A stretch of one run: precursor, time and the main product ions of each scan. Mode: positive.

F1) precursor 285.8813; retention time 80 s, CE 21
{"mz": [50.084, 62.319, 65.172, 72.070, 84.198, 87.031, 104.666, 127.694, 149.743, 204.279, 215.347], "RelativeIntensity": [71, 74, 71, 73, 100, 79, 65, 65, 63, 71, 72]}

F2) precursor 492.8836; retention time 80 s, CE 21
{"mz": [85.101, 102.128, 158.964, 222.953, 492.883], "RelativeIntensity": [11, 100, 22, 10, 19]}

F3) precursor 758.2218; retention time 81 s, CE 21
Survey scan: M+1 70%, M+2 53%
{"mz": [85.087, 123.891, 126.870, 149.045, 167.056, 218.057, 221.085, 225.043, 239.095, 281.051, 299.062, 341.017, 344.977, 351.802, 355.070, 359.029, 415.038, 429.090, 489.051, 503.108, 579.876, 758.222], "RelativeIntensity": [2, 2, 2, 7, 4, 2, 8, 7, 6, 11, 32, 4, 2, 2, 10, 14, 13, 15, 2, 12, 2, 100]}

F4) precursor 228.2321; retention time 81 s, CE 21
{"mz": [174.173, 203.085, 228.232], "RelativeIntensity": [5, 35, 100]}

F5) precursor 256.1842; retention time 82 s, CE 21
{"mz": [90.977, 128.066, 194.010, 256.184], "RelativeIntensity": [2, 2, 15, 100]}

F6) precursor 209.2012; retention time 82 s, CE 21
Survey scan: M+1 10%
{"mz": [62.006, 149.024, 167.957, 170.814, 185.005, 209.201], "RelativeIntensity": [2, 4, 3, 2, 2, 100]}

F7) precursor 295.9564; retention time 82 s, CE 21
{"mz": [54.036, 90.977, 97.913, 125.107, 199.257, 207.186, 214.225], "RelativeIntensity": [16, 68, 17, 56, 17, 100, 18]}

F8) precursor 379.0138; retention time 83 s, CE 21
{"mz": [50.051, 94.072, 258.014, 334.225, 379.013], "RelativeIntensity": [46, 48, 57, 48, 100]}

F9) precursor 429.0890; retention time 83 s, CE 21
{"mz": [94.918, 108.849, 112.870, 149.021, 181.025, 203.086, 208.953, 341.018, 359.028, 429.089], "RelativeIntensity": [18, 14, 14, 14, 14, 20, 17, 18, 53, 100]}

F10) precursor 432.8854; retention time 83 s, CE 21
{"mz": [52.035, 86.119, 98.984, 208.953, 230.195, 432.886], "RelativeIntensity": [63, 61, 100, 62, 64, 73]}

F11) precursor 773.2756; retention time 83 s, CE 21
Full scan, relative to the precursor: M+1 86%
{"mz": [91.997, 191.884, 197.988, 434.763, 537.503, 773.276], "RelativeIntensity": [45, 57, 52, 65, 48, 100]}

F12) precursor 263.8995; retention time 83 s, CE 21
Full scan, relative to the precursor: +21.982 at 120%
{"mz": [77.042, 87.924], "RelativeIntensity": [80, 100]}

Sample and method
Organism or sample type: Homo sapiens; human cytomegalovirus
Acquired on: Thermo Orbitrap Exploris 240
Preparation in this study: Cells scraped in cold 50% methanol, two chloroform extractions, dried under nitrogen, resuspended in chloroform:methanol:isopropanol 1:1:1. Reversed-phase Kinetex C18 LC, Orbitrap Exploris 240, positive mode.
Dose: 100 ug/mL
Method: positive mode, reversed phase C18
Material: cultured primary fibroblast cells
Strain: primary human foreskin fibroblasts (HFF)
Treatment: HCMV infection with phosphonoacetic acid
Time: 72 hours post infection
Project: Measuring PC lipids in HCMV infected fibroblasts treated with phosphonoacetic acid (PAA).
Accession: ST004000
